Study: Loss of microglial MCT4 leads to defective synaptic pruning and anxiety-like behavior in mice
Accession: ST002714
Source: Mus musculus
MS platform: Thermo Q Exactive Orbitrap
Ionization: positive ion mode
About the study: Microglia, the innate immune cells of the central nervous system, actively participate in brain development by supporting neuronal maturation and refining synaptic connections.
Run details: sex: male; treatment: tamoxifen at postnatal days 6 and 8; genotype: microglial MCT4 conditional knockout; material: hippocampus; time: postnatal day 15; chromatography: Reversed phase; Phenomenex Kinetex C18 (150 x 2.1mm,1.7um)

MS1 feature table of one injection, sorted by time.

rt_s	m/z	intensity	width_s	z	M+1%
156	352.322	3.1e3	2	-	-
156	228.233	5.8e3	3	-	-
156	824.556	3.7e3	3	-	-
156	836.546	3.2e3	6	-	-
156	406.748	2.2e3	15	-	-
156	233.079	2.0e3	8	-	-
157	734.569	1.6e5	25	1	40
157	105.042	1.6e5	2	-	-
157	706.539	1.1e5	24	1	42
157	834.602	8.5e4	18	1	51
157	787.605	7.5e4	25	-	-
157	759.574	7.2e4	25	-	-
157	84.508	6.7e4	18	-	-
157	812.610	5.2e4	25	1	27
157	84.619	3.1e4	7	-	-
157	729.592	3.1e4	23	1	49
157	789.621	2.5e4	25	-	-
157	81.393	2.0e4	20	-	-
157	776.560	2.0e4	25	-	-
157	731.606	1.7e4	24	-	-
157	746.570	1.2e4	24	1	43
157	184.074	1.1e4	18	-	-
157	81.617	6.5e3	17	-	-
157	764.599	5.7e3	4	-	-
157	78.503	5.6e3	12	-	-
157	768.590	5.4e3	19	-	-
157	125.000	4.9e3	3	-	-
157	92.732	4.1e3	8	-	-
157	87.175	3.4e3	4	-	-
157	87.510	3.3e3	4	-	-
157	728.559	3.1e3	7	-	-
157	429.271	2.9e3	9	-	-
157	81.729	2.8e3	5	-	-
157	771.574	2.7e3	20	-	-
157	766.573	2.6e3	7	-	-
157	864.647	2.5e3	12	-	-
157	194.118	2.3e3	6	-	-
157	381.330	2.2e3	8	-	-
157	92.843	2.0e3	19	-	-
157	822.600	2.0e3	6	-	-
157	83.392	2.0e3	12	-	-
157	256.264	3.3e4	2	-	-
157	84.058	1.9e4	4	-	-
157	89.507	1.1e4	4	-	-
157	747.610	8.0e3	25	-	-
157	433.266	5.5e3	7	-	-
157	794.606	5.0e3	4	-	-
157	756.551	4.6e3	3	-	-
157	743.544	4.2e3	3	-	-
157	779.542	3.9e3	11	-	-
157	772.584	3.6e3	24	-	-
157	778.569	3.6e3	17	-	-
157	408.760	3.4e3	8	-	-
157	880.513	2.8e3	27	1	72
157	704.579	2.8e3	19	-	-
157	815.634	2.7e3	17	-	-
157	84.066	2.7e3	4	-	-
158	300.290	1.0e4	2	-	-
158	268.264	7.5e4	2	1	17
158	444.764	2.7e3	7	-	-
159	89.507	7.3e3	3	-	-
159	502.293	6.6e4	5	1	31
160	326.306	1.5e4	2	-	-
160	777.563	1.1e4	23	-	-
160	866.529	2.9e3	28	-	-
160	840.641	2.1e3	4	-	-
160	101.071	4.6e5	21	-	-
161	110.020	1.1e5	4	-	-
161	114.066	5.4e4	4	-	-
161	84.058	2.3e4	3	-	-
161	556.305	4.2e3	3	-	-
161	117.111	3.0e3	4	-	-
161	92.732	2.8e3	8	-	-
161	580.362	2.8e3	7	-	-
161	87.510	2.8e3	4	-	-
161	184.112	2.7e3	6	-	-
161	76.039	2.3e4	6	-	-
161	111.020	2.1e4	29	1	13
161	90.977	1.5e4	2	-	-
161	110.522	8.9e3	13	-	-
161	106.951	7.6e3	2	-	-
161	452.278	4.7e3	6	-	-
161	369.352	3.8e3	7	-	-
161	761.661	3.2e3	5	-	-
161	158.964	3.1e3	2	-	-
161	226.952	2.9e3	4	-	-
161	87.175	2.8e3	4	-	-
161	118.123	2.6e3	8	-	-
161	84.395	2.5e3	5	-	-
161	326.888	2.4e3	3	-	-
161	134.045	2.3e3	6	-	-
161	133.530	2.3e3	13	-	-
161	795.610	2.2e3	9	-	-
161	106.040	2.2e3	3	-	-
161	90.507	2.0e3	7	-	-
162	104.107	7.6e4	4	-	-
162	814.631	4.5e3	11	-	-
162	466.330	4.1e3	10	-	-
162	566.543	2.2e3	6	-	-
162	594.377	2.1e3	15	-	-
162	85.169	4.2e3	4	-	-
162	138.058	2.7e3	9	-	-
162	547.529	2.2e3	4	-	-
163	424.343	4.8e3	8	1	24
163	144.978	4.6e3	6	-	-
163	98.512	2.9e3	9	-	-
163	860.617	2.6e3	9	-	-
163	87.622	2.1e3	24	-	-
163	496.340	1.5e5	15	1	28
163	84.619	2.5e4	6	-	-
163	564.536	2.3e4	8	1	44
163	708.546	1.3e4	15	1	18
163	830.571	1.2e4	23	1	55
163	805.558	9.5e3	11	-	-
163	790.622	6.6e3	15	-	-
163	84.284	6.2e3	7	-	-
163	703.576	6.0e3	16	-	-
163	718.576	5.9e3	16	-	-
163	87.399	5.7e3	4	-	-
163	84.731	5.5e3	9	-	-
163	842.563	4.8e3	7	-	-
163	86.951	3.2e3	7	-	-
163	769.594	3.2e3	13	1	43
163	84.945	3.1e3	4	-	-
163	87.174	2.7e3	4	-	-
163	528.309	2.6e3	4	-	-
163	87.836	2.4e3	3	-	-
163	81.729	2.3e3	9	-	-
163	85.281	2.2e3	4	-	-
163	586.518	2.1e3	3	-	-
164	546.525	4.6e3	6	-	-
164	429.271	2.4e3	5	-	-
164	410.733	2.3e3	6	-	-
164	855.574	2.0e3	8	-	-
164	82.279	2.0e3	6	-	-
164	120.026	2.0e3	11	-	-
164	414.254	2.0e3	10	-	-
165	110.522	6.8e3	3	-	-
165	356.353	4.9e3	2	-	-
165	807.572	2.6e3	9	-	-
166	76.039	2.6e4	29	-	-
166	176.056	5.7e3	10	-	-
166	130.087	2.2e3	3	-	-
166	840.555	2.2e4	13	1	58
166	85.169	5.8e3	5	-	-
166	85.281	2.5e3	3	-	-
166	87.510	2.5e3	8	-	-
166	87.174	2.4e3	6	-	-
166	86.950	2.4e3	3	-	-
166	748.580	2.2e3	9	-	-
166	82.278	2.0e3	8	-	-
167	84.945	3.6e3	6	-	-
167	87.836	3.4e3	4	-	-
167	862.632	2.4e3	3	-	-
167	326.379	2.1e3	7	-	-
167	256.264	1.9e5	2	1	16
167	84.058	2.1e4	6	-	-
167	297.290	1.2e4	2	-	-
167	110.522	6.9e3	3	-	-
168	98.071	2.2e3	15	-	-
169	140.082	3.5e4	3	-	-
169	179.093	1.5e4	3	-	-
169	518.322	4.6e3	10	-	-
169	226.180	2.6e3	29	-	-
169	478.293	2.4e3	6	-	-
169	69.045	6.3e4	3	-	-
169	265.253	5.6e4	2	1	19
169	247.242	1.4e4	2	-	-
169	70.568	1.1e4	2	-	-
169	105.110	5.7e3	7	-	-
169	410.848	4.3e3	5	-	-
169	114.055	3.0e3	20	-	-
169	118.065	2.9e3	4	-	-
169	101.074	2.9e3	9	-	-
169	142.123	2.1e3	7	-	-
170	124.087	8.9e4	5	-	-
170	342.861	2.7e3	5	-	-
170	819.573	2.2e3	3	-	-
171	104.107	7.6e4	6	-	-
171	86.097	3.7e4	5	-	-
171	79.990	3.1e4	7	-	-
171	267.268	9.7e3	2	1	18
171	274.873	9.5e3	7	-	-
171	848.557	7.2e3	9	1	61
171	84.284	6.3e3	4	-	-
171	190.912	4.9e3	7	-	-
171	87.836	4.3e3	4	-	-
171	412.252	2.9e3	5	-	-
171	69.045	9.7e4	7	-	-
171	110.020	7.9e4	8	-	-
171	114.066	7.1e4	5	-	-
171	740.523	4.8e4	14	1	45
171	74.071	3.9e4	5	-	-
171	798.542	3.0e4	5	1	50
171	103.955	2.9e4	6	-	-
171	84.057	2.1e4	4	-	-
171	105.954	1.4e4	6	-	-
171	73.029	1.1e4	39	-	-
171	258.899	1.0e4	6	-	-
171	770.511	1.0e4	7	-	-
171	832.583	9.9e3	9	-	-
171	145.979	7.6e3	6	-	-
171	242.926	7.5e3	6	-	-
171	760.643	7.5e3	19	-	-
171	156.042	7.1e3	3	-	-
171	797.588	7.0e3	4	-	-
171	375.215	6.9e3	6	-	-
171	85.169	6.1e3	6	-	-
171	152.022	5.9e3	4	-	-
171	108.081	5.9e3	8	-	-
171	528.309	5.7e3	3	-	-
171	122.547	5.6e3	7	-	-
171	217.105	5.6e3	4	-	-
171	806.565	5.3e3	7	-	-
171	124.923	5.0e3	7	-	-
171	631.114	4.5e3	6	1	62
171	118.123	4.1e3	4	-	-
171	173.079	4.0e3	7	-	-
171	781.557	3.8e3	4	-	-
171	132.003	3.7e3	4	-	-
171	729.525	3.2e3	5	-	-
171	860.616	3.1e3	4	-	-
171	86.950	3.0e3	5	-	-
171	494.810	3.0e3	7	-	-
171	426.823	2.7e3	6	-	-
171	534.296	2.6e3	9	-	-
171	211.132	2.6e3	8	-	-
171	174.938	2.6e3	14	-	-
171	92.732	2.4e3	9	-	-
171	221.994	2.4e3	18	-	-
171	864.647	2.2e3	7	-	-
171	256.152	2.2e3	3	-	-
171	429.373	2.2e3	6	-	-
171	148.112	2.1e3	5	-	-
171	795.610	2.0e3	12	-	-
171	580.361	2.0e3	4	-	-
172	101.071	4.7e5	17	-	-
172	766.539	1.2e5	14	1	52
172	764.523	9.9e4	10	1	46
172	748.529	9.7e4	24	1	44
172	790.539	9.4e4	9	1	58
172	84.508	5.8e4	5	-	-
172	610.185	4.4e4	9	1	50
172	84.619	2.7e4	10	-	-
172	558.320	2.0e4	3	1	25
172	804.555	1.7e4	20	-	-
172	762.509	8.7e3	16	-	-
172	90.177	7.1e3	4	-	-
172	81.505	7.0e3	4	-	-
172	839.636	5.7e3	16	1	43
172	81.617	5.6e3	4	-	-
172	178.991	4.9e3	6	-	-
172	84.945	4.8e3	4	-	-
172	78.503	4.3e3	6	-	-
172	666.604	3.9e3	6	-	-
172	224.988	3.7e3	3	-	-
172	744.590	3.5e3	10	-	-
172	786.505	3.0e3	9	-	-
172	85.281	3.0e3	4	-	-
172	760.677	2.9e3	11	-	-
172	757.557	2.8e3	13	-	-
172	233.079	2.6e3	5	-	-
172	87.510	2.5e3	4	-	-
172	67.797	2.2e3	9	-	-
172	156.991	2.0e3	5	-	-
172	111.020	1.8e4	36	-	-
172	206.886	4.1e3	7	-	-
172	774.601	3.7e3	23	-	-
172	147.978	3.2e3	6	-	-
172	866.528	3.1e3	6	-	-
172	132.033	2.9e3	5	-	-
172	141.102	2.1e3	4	-	-
173	122.925	2.6e4	6	-	-
173	358.835	3.0e3	7	-	-
173	84.067	2.6e3	4	-	-
173	91.006	2.4e3	6	-	-
173	189.053	2.4e3	5	-	-
173	110.522	6.5e3	13	-	-
173	244.191	5.5e3	3	-	-
173	308.295	3.7e3	2	-	-
174	383.331	3.8e4	5	1	27
174	411.363	2.4e4	3	1	42
174	226.180	1.9e4	2	-	-
174	342.337	1.8e4	4	-	-
174	228.196	9.9e3	4	-	-
174	393.352	9.2e3	3	1	34
174	101.067	2.6e3	4	-	-
174	132.056	2.4e3	11	-	-
174	326.379	2.3e3	4	-	-
174	92.732	2.3e3	12	-	-
174	280.264	2.0e3	5	-	-
174	381.316	3.6e3	4	-	-
174	284.295	3.2e3	6	-	-
174	83.056	3.0e3	8	-	-
175	421.285	4.5e3	3	-	-
176	81.045	8.2e4	2	-	-
176	140.082	3.7e4	5	-	-
176	85.040	2.0e4	3	-	-
176	117.066	5.9e3	3	-	-
176	139.051	2.2e3	30	-	-
176	84.284	4.3e3	4	-	-
177	270.279	4.6e4	3	1	18
177	369.352	6.2e4	5	1	26
177	228.196	2.2e4	2	1	14
177	84.057	1.5e4	3	-	-
177	244.191	1.4e4	2	-	-
177	226.180	1.2e4	2	-	-
177	209.154	5.1e3	2	-	-
177	144.988	4.8e3	3	-	-
177	530.324	4.2e3	9	-	-
177	838.531	3.1e3	7	-	-
177	102.034	2.9e3	6	-	-
177	198.186	2.7e3	5	-	-
177	226.952	2.6e3	8	-	-
177	882.502	2.4e3	9	-	-
178	798.542	2.5e4	5	-	-
178	179.093	1.7e4	3	-	-
178	836.522	1.4e4	6	-	-
178	788.522	6.4e3	7	-	-
178	763.512	4.8e3	5	-	-
178	90.177	4.3e3	4	-	-
178	83.168	4.3e3	9	-	-
178	81.505	4.2e3	6	-	-
178	849.561	3.8e3	5	-	-
178	84.731	3.8e3	8	-	-
178	87.398	3.7e3	4	-	-
178	85.169	3.3e3	7	-	-
178	81.617	3.2e3	6	-	-
178	84.945	3.0e3	6	-	-
178	78.503	2.9e3	7	-	-
178	86.060	2.8e3	5	-	-
178	772.078	2.7e3	4	-	-
178	84.066	2.6e3	6	-	-
178	234.170	2.6e3	5	-	-
178	812.522	2.2e3	5	-	-
178	825.560	2.2e3	5	-	-
178	87.510	2.1e3	11	-	-
178	381.330	2.1e3	19	-	-
179	74.071	5.5e4	3	-	-
179	122.925	3.6e4	6	-	-
179	90.977	2.2e4	3	-	-
179	341.248	7.3e3	2	-	-
179	124.923	6.0e3	4	-	-
179	190.912	5.5e3	4	-	-
179	242.926	5.3e3	8	-	-
179	760.677	2.1e3	5	-	-
179	146.981	3.1e5	6	-	-
179	274.873	8.3e3	5	-	-
179	258.900	7.7e3	4	-	-
179	334.311	6.6e3	3	-	-
179	290.847	6.1e3	9	-	-
179	144.976	5.9e3	6	-	-
179	112.021	3.2e3	13	-	-
179	138.058	2.9e3	3	-	-
179	131.035	2.0e3	10	-	-
179	719.579	2.0e3	4	-	-
180	153.139	1.0e5	17	-	-
180	110.020	6.8e4	5	-	-
180	837.526	8.4e3	6	-	-
180	732.609	6.1e3	16	-	-
180	272.259	5.2e3	8	-	-
180	87.399	4.2e3	6	-	-
180	81.617	4.0e3	3	-	-
180	87.836	3.1e3	8	-	-
180	86.059	2.7e3	7	-	-
180	130.087	2.5e3	42	-	-
180	152.047	2.3e3	6	-	-
180	256.264	4.5e3	3	-	-
180	464.316	2.3e3	4	-	-
181	366.373	5.5e4	3	1	22
181	84.044	4.1e4	6	-	-
181	133.064	1.9e3	13	-	-
181	284.295	5.9e4	2	1	18
181	270.279	9.5e3	3	-	-
181	302.215	2.3e3	10	-	-
181	130.069	2.1e3	15	-	-
182	88.112	4.9e3	4	-	-
182	81.045	9.2e4	2	-	-
182	104.107	8.6e4	3	1	5
182	113.071	7.3e4	13	1	5
182	74.071	5.5e4	4	-	-
182	140.082	3.9e4	3	-	-
182	85.040	2.9e4	4	-	-
182	296.295	1.7e4	3	-	-
182	71.061	1.3e4	3	-	-
182	179.093	1.1e4	3	-	-
182	106.951	1.0e4	4	-	-
182	98.071	8.7e3	4	-	-
182	97.076	7.4e3	3	-	-
182	94.065	4.5e3	4	-	-
182	112.087	3.3e3	4	-	-
182	87.092	3.0e3	5	-	-
183	86.097	3.7e4	3	-	-
183	384.348	2.3e4	4	1	28
183	338.342	1.6e4	5	1	20
183	144.977	7.3e3	14	-	-
183	328.322	6.9e3	2	-	-
183	406.330	2.7e3	4	-	-
183	170.097	4.6e5	19	-	-
183	84.508	3.9e4	4	-	-
